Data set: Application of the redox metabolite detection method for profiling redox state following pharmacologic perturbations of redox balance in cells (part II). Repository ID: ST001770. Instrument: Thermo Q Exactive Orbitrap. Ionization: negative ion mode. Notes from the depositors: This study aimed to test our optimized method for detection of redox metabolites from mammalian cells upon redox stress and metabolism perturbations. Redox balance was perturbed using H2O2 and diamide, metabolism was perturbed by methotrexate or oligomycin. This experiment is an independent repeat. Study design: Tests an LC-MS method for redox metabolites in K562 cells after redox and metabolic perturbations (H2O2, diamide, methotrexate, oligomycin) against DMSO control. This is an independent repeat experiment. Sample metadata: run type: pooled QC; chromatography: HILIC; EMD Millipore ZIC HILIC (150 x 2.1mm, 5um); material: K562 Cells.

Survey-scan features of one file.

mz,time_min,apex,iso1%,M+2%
322.078,9.65,2.7e4,-,-
471.091,9.65,2.6e4,-,-
514.138,9.67,4.1e4,-,-
101.061,9.69,2.1e5,-,-
154.028,9.69,1.4e5,-,-
146.040,9.69,1.3e5,-,-
168.043,9.69,1.3e5,-,-
107.036,9.69,9.7e4,-,-
449.108,9.69,9.0e4,-,-
527.128,9.69,7.8e4,-,-
226.049,9.69,6.9e4,-,-
146.038,9.69,6.7e4,-,-
106.041,9.69,5.0e4,-,-
200.069,9.69,4.9e4,-,-
159.067,9.69,4.7e4,-,-
123.993,9.69,4.5e4,-,-
206.025,9.69,4.5e4,-,-
161.009,9.69,4.5e4,-,-
238.016,9.69,4.1e4,-,-
498.134,9.69,4.0e4,-,-
372.056,9.69,3.7e4,-,-
492.872,9.69,3.5e4,-,-
266.041,9.69,3.5e4,-,-
248.973,9.69,3.4e4,-,-
223.077,9.69,2.9e4,-,-
335.074,9.69,2.9e4,-,-
659.234,9.71,4.8e4,-,-
337.052,9.71,3.3e4,-,-
156.030,9.73,1.9e5,-,-
534.161,9.73,1.5e5,26,-
112.040,9.73,1.4e5,-,-
95.962,9.73,1.3e5,-,-
202.004,9.73,1.2e5,-,-
695.249,9.73,1.1e5,20,-
186.026,9.73,1.0e5,-,-
147.043,9.73,8.3e4,-,-
331.047,9.73,8.1e4,-,-
681.217,9.73,8.0e4,31,-
548.191,9.73,7.4e4,-,-
520.130,9.73,7.3e4,-,-
152.060,9.73,5.4e4,-,-
498.149,9.73,5.3e4,-,-
131.036,9.73,5.2e4,-,-
331.056,9.73,5.1e4,-,-
717.229,9.73,4.6e4,-,-
152.927,9.73,4.3e4,-,-
222.039,9.73,4.1e4,-,-
536.120,9.73,4.0e4,-,-
150.002,9.73,3.9e4,-,-
379.090,9.73,3.8e4,-,-
595.130,9.73,3.7e4,-,-
323.063,9.73,3.7e4,-,-
514.112,9.73,3.7e4,-,-
85.004,9.73,3.6e4,-,-
317.058,9.73,3.4e4,-,-
337.094,9.73,3.3e4,-,-
536.095,9.73,3.3e4,-,-
245.056,9.73,3.2e4,-,-
357.107,9.73,3.0e4,-,-
343.077,9.74,1.2e5,-,-
337.063,9.74,1.1e5,-,-
427.126,9.74,8.0e4,-,-
353.029,9.74,3.9e4,-,-
174.089,9.76,1.1e5,-,-
131.083,9.76,1.0e5,-,-
196.023,9.76,8.8e4,-,-
118.952,9.76,7.7e4,-,-
373.077,9.76,7.6e4,-,-
357.134,9.76,6.0e4,-,-
365.126,9.76,5.9e4,-,-
266.005,9.76,5.2e4,-,-
556.144,9.76,5.1e4,-,-
167.035,9.76,4.4e4,-,-
273.992,9.76,4.3e4,-,-
196.985,9.76,4.2e4,-,-
548.125,9.76,3.3e4,-,-
307.986,9.76,3.2e4,-,-
580.259,9.76,3.0e4,-,-
241.996,9.76,2.8e4,-,-
550.126,9.76,2.7e4,-,-
224.001,9.76,2.6e4,-,-
208.020,9.80,1.1e5,-,-
145.051,9.80,7.4e4,-,-
481.040,9.80,5.4e4,-,-
242.944,9.80,5.1e4,-,-
154.087,9.80,4.4e4,-,-
314.003,9.80,3.7e4,-,-
226.019,9.80,3.6e4,-,-
169.031,9.80,3.6e4,-,-
247.171,9.80,3.0e4,-,-
297.244,9.80,2.9e4,-,-
301.066,9.83,1.4e5,-,-
244.033,9.83,9.9e4,-,-
165.011,9.83,6.5e4,-,-
180.952,9.83,6.0e4,-,-
306.057,9.83,5.0e4,-,-
267.072,9.83,4.7e4,-,-
144.976,9.83,4.3e4,-,-
130.087,9.83,3.5e4,-,-
471.090,9.83,2.9e4,-,-
